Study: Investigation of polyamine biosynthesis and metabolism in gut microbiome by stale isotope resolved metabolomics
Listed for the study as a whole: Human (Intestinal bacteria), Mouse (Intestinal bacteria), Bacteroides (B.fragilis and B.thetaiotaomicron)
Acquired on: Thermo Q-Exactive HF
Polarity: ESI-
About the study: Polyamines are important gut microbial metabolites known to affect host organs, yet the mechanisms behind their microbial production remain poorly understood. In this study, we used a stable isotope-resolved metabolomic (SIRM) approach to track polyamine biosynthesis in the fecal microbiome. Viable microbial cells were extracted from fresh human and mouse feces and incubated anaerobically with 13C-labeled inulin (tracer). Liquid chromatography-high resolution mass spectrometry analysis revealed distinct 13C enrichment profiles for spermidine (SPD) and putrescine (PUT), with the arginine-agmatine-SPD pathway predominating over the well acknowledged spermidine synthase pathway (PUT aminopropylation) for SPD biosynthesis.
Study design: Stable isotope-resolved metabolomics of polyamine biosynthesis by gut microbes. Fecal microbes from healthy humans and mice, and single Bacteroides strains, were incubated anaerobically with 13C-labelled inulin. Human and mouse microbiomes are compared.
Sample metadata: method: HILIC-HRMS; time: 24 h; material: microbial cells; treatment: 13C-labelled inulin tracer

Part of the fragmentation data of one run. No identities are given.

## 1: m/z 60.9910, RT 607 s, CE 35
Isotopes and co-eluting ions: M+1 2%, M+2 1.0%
<pre>
picco 60.9911: 999
</pre>

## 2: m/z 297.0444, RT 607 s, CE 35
<pre>
picco 297.0445: 999,
picco 149.0071: 775,
picco 264.9821: 422,
picco 281.0132: 239,
picco 265.9821: 81,
picco 282.9925: 70,
picco 150.0064: 54,
picco 223.0257: 41,
picco 282.0134: 34,
picco 74.9885: 28,
picco 92.9989: 23
</pre>

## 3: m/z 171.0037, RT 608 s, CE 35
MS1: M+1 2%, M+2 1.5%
<pre>
picco 78.9568: 999,
picco 171.0039: 150,
picco 96.9673: 67
</pre>

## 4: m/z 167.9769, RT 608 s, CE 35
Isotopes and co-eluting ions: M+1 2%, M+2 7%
<pre>
picco 68.9936: 999,
picco 86.0225: 32,
picco 69.9969: 30,
picco 80.9452: 30
</pre>

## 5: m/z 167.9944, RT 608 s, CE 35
<pre>
picco 68.9936: 999,
picco 69.9970: 34
</pre>

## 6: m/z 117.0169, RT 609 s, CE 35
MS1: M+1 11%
<pre>
picco 73.0273: 999,
picco 117.0169: 262,
picco 99.0064: 111,
picco 74.0306: 78
</pre>

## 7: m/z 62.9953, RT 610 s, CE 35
<pre>
picco 61.9863: 999,
picco 62.9953: 88
</pre>

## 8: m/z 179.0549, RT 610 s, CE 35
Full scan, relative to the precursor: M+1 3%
<pre>
picco 91.0482: 999,
picco 90.0448: 650,
picco 60.0345: 624,
picco 179.0549: 432,
picco 134.0621: 306,
picco 117.0274: 250,
picco 118.0113: 235,
picco 61.0185: 232,
picco 135.0651: 152,
picco 161.0447: 103,
picco 100.0009: 68,
picco 74.0217: 41
</pre>

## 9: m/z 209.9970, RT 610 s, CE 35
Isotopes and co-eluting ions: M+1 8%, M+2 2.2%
<pre>
picco 78.9569: 999,
picco 68.9937: 595,
picco 80.9630: 544,
picco 122.0702: 399,
picco 166.9913: 393,
picco 166.0523: 281,
picco 121.0268: 277,
picco 96.9673: 275,
picco 166.9721: 152,
picco 170.9855: 89,
picco 122.0220: 84,
picco 107.0463: 82,
picco 104.9934: 78,
picco 120.9936: 77,
picco 79.9551: 60
</pre>

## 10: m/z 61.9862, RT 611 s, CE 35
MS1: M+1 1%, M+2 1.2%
<pre>
picco 60.9911: 999,
picco 61.9863: 472
</pre>

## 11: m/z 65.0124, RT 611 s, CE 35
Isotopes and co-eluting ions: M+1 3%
<pre>
picco 65.0124: 999,
picco 64.0046: 15,
picco 64.9504: 10,
picco 63.9905: 7
</pre>

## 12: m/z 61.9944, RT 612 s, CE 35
<pre>
picco 60.9911: 999,
picco 61.9863: 487
</pre>

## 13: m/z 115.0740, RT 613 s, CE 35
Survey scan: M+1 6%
<pre>
picco 115.0740: 999,
picco 70.0551: 350,
picco 83.0116: 256,
picco 71.0117: 161,
picco 86.0498: 41,
picco 74.0046: 29,
picco 70.9812: 26,
picco 68.0484: 13,
picco 84.0148: 11
</pre>

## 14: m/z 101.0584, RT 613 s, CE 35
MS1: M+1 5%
<pre>
picco 101.0585: 999,
picco 56.9938: 60,
picco 60.9910: 24,
picco 57.0325: 9,
picco 73.0274: 5
</pre>

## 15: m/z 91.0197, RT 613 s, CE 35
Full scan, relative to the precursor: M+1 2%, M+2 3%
<pre>
picco 74.9886: 999,
picco 91.0198: 255,
picco 59.9653: 49,
picco 75.9880: 40,
picco 75.9599: 37
</pre>

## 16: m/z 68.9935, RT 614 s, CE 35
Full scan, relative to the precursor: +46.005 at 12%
<pre>
picco 68.9936: 999,
picco 68.0482: 10
</pre>

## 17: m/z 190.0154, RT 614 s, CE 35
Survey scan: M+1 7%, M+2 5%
<pre>
picco 112.0380: 999,
picco 68.0484: 333,
picco 58.9940: 241,
picco 102.9837: 88,
picco 146.0255: 59,
picco 113.0415: 48,
picco 84.0430: 34
</pre>

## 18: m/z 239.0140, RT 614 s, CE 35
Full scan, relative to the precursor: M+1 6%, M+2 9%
<pre>
picco 120.0101: 999,
picco 74.0048: 641,
picco 151.9821: 119,
picco 86.0224: 118,
picco 223.0258: 110,
picco 64.9504: 65,
picco 117.9947: 40
</pre>

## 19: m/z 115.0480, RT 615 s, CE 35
<pre>
picco 70.0551: 999,
picco 83.0116: 748,
picco 71.0117: 498,
picco 86.0499: 92,
picco 70.9812: 76,
picco 59.0118: 73,
picco 74.0048: 69,
picco 115.0482: 40
</pre>

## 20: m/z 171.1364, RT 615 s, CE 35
<pre>
picco 78.9568: 999,
picco 171.1366: 203,
picco 96.9673: 71
</pre>

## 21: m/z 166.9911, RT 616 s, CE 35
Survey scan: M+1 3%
<pre>
picco 68.9936: 999,
picco 166.9911: 56
</pre>

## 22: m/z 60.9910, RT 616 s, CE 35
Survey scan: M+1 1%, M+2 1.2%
<pre>
picco 60.9911: 999
</pre>

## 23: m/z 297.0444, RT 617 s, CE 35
<pre>
picco 297.0445: 999,
picco 149.0070: 943,
picco 264.9821: 533,
picco 281.0135: 268,
picco 282.9922: 96,
picco 265.9833: 82,
picco 282.0134: 71,
picco 150.0069: 67,
picco 223.0251: 64,
picco 74.9884: 41,
picco 92.9988: 39
</pre>

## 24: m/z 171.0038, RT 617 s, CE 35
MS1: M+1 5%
<pre>
picco 78.9568: 999,
picco 171.0040: 186,
picco 96.9673: 80
</pre>

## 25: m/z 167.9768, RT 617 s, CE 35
<pre>
picco 68.9936: 999,
picco 69.9968: 38,
picco 80.9453: 31
</pre>

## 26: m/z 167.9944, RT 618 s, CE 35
<pre>
picco 68.9936: 999,
picco 69.9970: 34,
picco 80.9452: 31
</pre>

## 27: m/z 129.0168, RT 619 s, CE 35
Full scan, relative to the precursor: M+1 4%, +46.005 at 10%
<pre>
picco 85.0272: 999,
picco 129.0170: 520,
picco 101.0221: 443,
picco 83.0114: 37
</pre>

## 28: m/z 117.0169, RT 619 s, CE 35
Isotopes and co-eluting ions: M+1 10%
<pre>
picco 73.0273: 999,
picco 117.0169: 250,
picco 99.0064: 108,
picco 74.0306: 75
</pre>

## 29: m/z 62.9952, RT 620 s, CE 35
<pre>
picco 61.9863: 999,
picco 62.9953: 82
</pre>

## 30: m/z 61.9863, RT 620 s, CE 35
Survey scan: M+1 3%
<pre>
picco 60.9910: 999,
picco 61.9863: 543
</pre>
